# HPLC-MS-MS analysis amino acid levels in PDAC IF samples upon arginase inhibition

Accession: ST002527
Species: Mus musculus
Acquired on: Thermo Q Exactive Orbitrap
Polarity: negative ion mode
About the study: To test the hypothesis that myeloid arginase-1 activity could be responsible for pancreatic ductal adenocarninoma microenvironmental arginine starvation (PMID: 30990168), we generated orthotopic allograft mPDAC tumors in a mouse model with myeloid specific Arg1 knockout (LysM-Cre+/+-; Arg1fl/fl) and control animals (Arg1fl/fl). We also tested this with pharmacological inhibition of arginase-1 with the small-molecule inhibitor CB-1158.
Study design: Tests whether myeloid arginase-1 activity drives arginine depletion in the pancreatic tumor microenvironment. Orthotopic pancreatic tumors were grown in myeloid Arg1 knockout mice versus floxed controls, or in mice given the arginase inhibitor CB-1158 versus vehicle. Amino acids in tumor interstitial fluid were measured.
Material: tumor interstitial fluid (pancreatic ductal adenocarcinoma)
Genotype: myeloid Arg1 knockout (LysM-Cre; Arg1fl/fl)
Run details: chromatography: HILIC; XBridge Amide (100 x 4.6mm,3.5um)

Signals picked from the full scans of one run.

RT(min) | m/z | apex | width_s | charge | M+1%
7.95 | 119.017 | 3.6e5 | 23 | - | -
7.95 | 201.026 | 2.1e5 | 26 | - | -
7.95 | 214.049 | 1.8e5 | 10 | - | -
7.95 | 345.098 | 1.2e5 | 7 | - | -
7.95 | 197.940 | 1.2e5 | 7 | - | -
7.95 | 212.059 | 1.2e5 | 6 | - | -
7.95 | 274.051 | 9.8e4 | 9 | - | -
7.95 | 181.966 | 9.7e4 | 23 | - | -
7.95 | 192.034 | 9.6e4 | 11 | - | -
7.95 | 252.145 | 9.6e4 | 17 | - | -
7.95 | 204.088 | 9.2e4 | 9 | - | -
7.95 | 124.090 | 8.6e4 | 7 | - | -
7.95 | 337.090 | 7.2e4 | 14 | - | -
7.95 | 92.048 | 6.9e4 | 10 | - | -
7.95 | 236.021 | 6.2e4 | 9 | - | -
7.95 | 156.912 | 4.8e4 | 20 | - | -
7.95 | 203.023 | 4.2e4 | 13 | - | -
7.97 | 361.092 | 4.9e5 | 7 | - | -
7.97 | 117.069 | 1.9e5 | 10 | - | -
7.97 | 196.073 | 1.5e5 | 11 | - | -
7.97 | 304.034 | 8.8e4 | 7 | - | -
7.97 | 138.988 | 5.5e4 | 20 | - | -
8.00 | 124.046 | 5.5e5 | 7 | - | -
8.00 | 221.984 | 5.0e5 | 20 | - | -
8.00 | 116.076 | 3.4e5 | 11 | - | -
8.00 | 281.997 | 2.5e5 | 16 | - | -
8.00 | 134.028 | 2.0e5 | 16 | - | -
8.00 | 116.038 | 1.6e5 | 10 | - | -
8.00 | 122.089 | 1.5e5 | 6 | - | -
8.00 | 315.050 | 1.0e5 | 14 | - | -
8.00 | 346.990 | 1.0e5 | 11 | - | -
8.00 | 120.079 | 8.6e4 | 21 | - | -
8.00 | 159.103 | 6.6e4 | 24 | - | -
8.00 | 116.086 | 5.6e4 | 7 | - | -
8.02 | 89.002 | 6.8e5 | 10 | - | -
8.02 | 89.034 | 3.5e5 | 17 | - | -
8.02 | 92.034 | 3.0e5 | 27 | - | -
8.02 | 334.082 | 2.6e5 | 11 | - | -
8.02 | 217.108 | 2.6e5 | 47 | - | -
8.02 | 88.995 | 2.5e5 | 26 | - | -
8.02 | 173.057 | 1.8e5 | 9 | - | -
8.02 | 166.029 | 1.5e5 | 11 | - | -
8.02 | 137.024 | 1.0e5 | 63 | - | -
8.02 | 313.035 | 9.5e4 | 7 | - | -
8.02 | 139.051 | 9.1e4 | 13 | - | -
8.02 | 207.969 | 7.8e4 | 13 | - | -
8.04 | 131.046 | 3.7e5 | 10 | - | -
8.04 | 124.653 | 3.3e5 | 10 | - | -
8.04 | 89.015 | 3.3e5 | 14 | - | -
8.04 | 123.720 | 3.1e5 | 8 | - | -
8.04 | 123.367 | 2.9e5 | 11 | - | -
8.04 | 124.295 | 2.6e5 | 8 | - | -
8.04 | 106.981 | 1.6e5 | 14 | - | -
8.04 | 124.297 | 1.3e5 | 11 | - | -
8.04 | 288.975 | 1.3e5 | 14 | - | -
8.04 | 171.066 | 1.3e5 | 16 | - | -
8.04 | 297.244 | 8.1e4 | 30 | - | -
8.04 | 157.087 | 7.9e4 | 20 | - | -
8.07 | 89.048 | 6.8e5 | 8 | - | -
8.07 | 499.051 | 3.5e5 | 11 | - | -
8.07 | 374.037 | 3.3e5 | 8 | - | -
8.07 | 253.093 | 2.3e5 | 16 | - | -
8.07 | 250.020 | 2.3e5 | 6 | - | -
8.07 | 123.365 | 1.5e5 | 14 | - | -
8.07 | 110.025 | 1.4e5 | 57 | - | -
8.07 | 193.072 | 1.3e5 | 10 | - | -
8.07 | 128.007 | 1.3e5 | 13 | - | -
8.07 | 396.019 | 1.0e5 | 7 | - | -
8.07 | 112.023 | 9.7e4 | 43 | - | -
8.07 | 62.257 | 7.1e4 | 7 | - | -
8.07 | 247.040 | 6.1e4 | 23 | - | -
8.09 | 124.016 | 4.9e5 | 13 | - | -
8.09 | 123.997 | 4.3e5 | 7 | - | -
8.09 | 123.959 | 3.6e5 | 9 | - | -
8.09 | 297.046 | 3.2e5 | 11 | - | -
8.09 | 173.082 | 2.9e5 | 10 | - | -
8.09 | 181.029 | 2.2e5 | 10 | - | -
8.09 | 254.034 | 1.1e5 | 17 | - | -
8.09 | 81.953 | 8.9e4 | 11 | - | -
8.09 | 249.127 | 6.8e4 | 7 | - | -
8.09 | 80.965 | 4.9e4 | 7 | - | -
8.09 | 334.045 | 4.9e4 | 11 | - | -
8.11 | 206.010 | 7.8e5 | 19 | - | -
8.11 | 271.004 | 7.8e5 | 16 | - | -
8.11 | 124.023 | 6.8e5 | 11 | - | -
8.11 | 298.024 | 5.3e5 | 16 | - | -
8.11 | 89.035 | 3.7e5 | 9 | - | -
8.11 | 119.976 | 2.6e5 | 10 | - | -
8.11 | 174.041 | 1.8e5 | 11 | - | -
8.11 | 175.051 | 1.4e5 | 9 | - | -
8.11 | 279.036 | 1.3e5 | 16 | - | -
8.11 | 124.154 | 1.3e5 | 10 | - | -
8.11 | 163.025 | 1.1e5 | 21 | - | -
8.11 | 278.998 | 6.2e4 | 7 | - | -
8.14 | 121.030 | 6.5e5 | 99 | 1 | 14
8.14 | 159.030 | 6.2e5 | 10 | - | -
8.14 | 89.001 | 5.9e5 | 11 | - | -
8.14 | 89.047 | 5.5e5 | 7 | - | -
8.14 | 281.051 | 5.1e5 | 10 | - | -
8.14 | 306.086 | 4.3e5 | 11 | - | -
8.14 | 123.862 | 3.3e5 | 11 | - | -
8.14 | 319.048 | 2.3e5 | 9 | - | -
8.14 | 370.058 | 2.0e5 | 7 | - | -
8.14 | 287.128 | 2.0e5 | 17 | - | -
8.14 | 159.066 | 1.5e5 | 20 | - | -
8.14 | 325.095 | 1.5e5 | 9 | - | -
8.14 | 359.043 | 1.4e5 | 6 | - | -
8.14 | 365.090 | 1.2e5 | 7 | - | -
8.14 | 174.781 | 1.2e5 | 6 | - | -
8.14 | 259.130 | 1.0e5 | 13 | - | -
8.14 | 273.000 | 9.3e4 | 16 | - | -
8.14 | 191.995 | 8.4e4 | 16 | - | -
8.14 | 345.104 | 5.1e4 | 17 | - | -
8.16 | 309.046 | 5.0e5 | 9 | - | -
8.16 | 89.113 | 3.4e5 | 7 | - | -
8.16 | 211.001 | 3.0e5 | 10 | - | -
8.16 | 421.076 | 2.1e5 | 7 | - | -
8.16 | 175.267 | 1.3e5 | 6 | - | -
8.16 | 236.005 | 8.5e4 | 10 | - | -
8.19 | 367.052 | 8.2e5 | 10 | - | -
8.19 | 233.030 | 7.8e5 | 12 | - | -
8.19 | 123.902 | 6.6e5 | 9 | - | -
8.19 | 128.072 | 5.3e5 | 13 | - | -
8.19 | 119.067 | 2.5e5 | 13 | - | -
8.19 | 254.015 | 2.2e5 | 11 | - | -
8.19 | 293.051 | 1.9e5 | 7 | - | -
8.19 | 224.023 | 1.7e5 | 9 | - | -
8.19 | 203.083 | 1.3e5 | 17 | - | -
8.19 | 127.897 | 1.0e5 | 12 | - | -
8.19 | 212.033 | 9.6e4 | 10 | - | -
8.19 | 212.998 | 8.5e4 | 9 | - | -
8.19 | 341.073 | 8.4e4 | 7 | - | -
8.19 | 153.054 | 8.2e4 | 16 | - | -
8.21 | 89.002 | 5.3e5 | 6 | - | -
8.21 | 174.017 | 4.6e5 | 14 | - | -
8.21 | 353.073 | 4.0e5 | 7 | - | -
8.21 | 190.036 | 3.4e5 | 13 | - | -
8.21 | 210.983 | 3.4e5 | 13 | - | -
8.21 | 112.988 | 3.4e5 | 12 | - | -
8.21 | 114.936 | 3.3e5 | 12 | - | -
8.21 | 337.078 | 3.1e5 | 7 | - | -
8.21 | 303.036 | 2.7e5 | 7 | - | -
8.21 | 175.035 | 2.3e5 | 10 | - | -
8.21 | 241.093 | 2.1e5 | 9 | - | -
8.21 | 92.034 | 1.9e5 | 14 | - | -
8.21 | 383.047 | 1.7e5 | 10 | - | -
8.21 | 271.103 | 1.5e5 | 10 | - | -
8.21 | 323.062 | 1.3e5 | 7 | - | -
8.21 | 116.935 | 1.3e5 | 9 | - | -
8.21 | 323.079 | 1.1e5 | 12 | - | -
8.21 | 87.045 | 1.1e5 | 22 | - | -
8.21 | 219.015 | 1.0e5 | 14 | - | -
8.21 | 385.063 | 9.0e4 | 7 | - | -
8.21 | 317.109 | 8.8e4 | 9 | - | -
8.21 | 105.045 | 7.8e4 | 17 | - | -
8.21 | 290.088 | 7.8e4 | 9 | - | -
8.21 | 202.072 | 7.2e4 | 12 | - | -
8.21 | 355.089 | 6.1e4 | 10 | - | -
8.21 | 156.998 | 5.7e4 | 19 | - | -
8.21 | 222.111 | 5.5e4 | 7 | - | -
8.21 | 198.091 | 5.4e4 | 10 | - | -
8.21 | 144.002 | 4.9e4 | 9 | - | -
8.23 | 89.048 | 5.2e5 | 6 | - | -
8.23 | 219.045 | 3.8e5 | 9 | - | -
8.23 | 129.014 | 3.4e5 | 9 | - | -
8.23 | 292.036 | 3.4e5 | 9 | - | -
8.23 | 353.096 | 3.0e5 | 9 | - | -
8.23 | 315.094 | 2.6e5 | 10 | - | -
8.23 | 89.031 | 2.2e5 | 26 | - | -
8.23 | 364.092 | 1.3e5 | 13 | - | -
8.23 | 363.074 | 1.0e5 | 12 | - | -
8.23 | 311.099 | 8.8e4 | 6 | - | -
8.23 | 89.006 | 7.4e4 | 9 | - | -
8.23 | 89.114 | 7.0e4 | 19 | - | -
8.26 | 89.035 | 2.8e5 | 9 | - | -
8.26 | 294.119 | 2.5e5 | 9 | - | -
8.26 | 369.121 | 1.6e5 | 7 | - | -
8.26 | 152.986 | 9.1e4 | 7 | - | -
8.26 | 191.056 | 6.5e4 | 14 | - | -
8.26 | 130.059 | 5.5e4 | 9 | - | -
8.26 | 85.051 | 3.9e4 | 6 | - | -
8.28 | 309.083 | 6.4e5 | 9 | 1 | 17
8.28 | 335.050 | 5.9e5 | 7 | - | -
8.28 | 218.067 | 3.0e5 | 9 | - | -
8.28 | 98.007 | 2.7e5 | 9 | - | -
8.28 | 169.008 | 2.6e5 | 11 | - | -
8.28 | 99.045 | 2.4e5 | 9 | - | -
8.28 | 277.051 | 1.9e5 | 10 | - | -
8.28 | 341.109 | 1.2e5 | 9 | - | -
8.28 | 175.061 | 1.1e5 | 19 | - | -
8.28 | 359.049 | 1.0e5 | 9 | - | -
8.28 | 205.053 | 9.0e4 | 9 | - | -
8.28 | 296.135 | 7.1e4 | 12 | - | -
8.30 | 102.056 | 7.5e5 | 14 | - | -
8.30 | 367.106 | 7.2e5 | 9 | - | -
8.30 | 61.988 | 5.9e5 | 30 | - | -
8.30 | 275.054 | 5.9e5 | 9 | - | -
8.30 | 209.030 | 4.7e5 | 13 | - | -
8.30 | 408.145 | 3.8e5 | 9 | - | -
8.30 | 347.085 | 3.1e5 | 7 | - | -
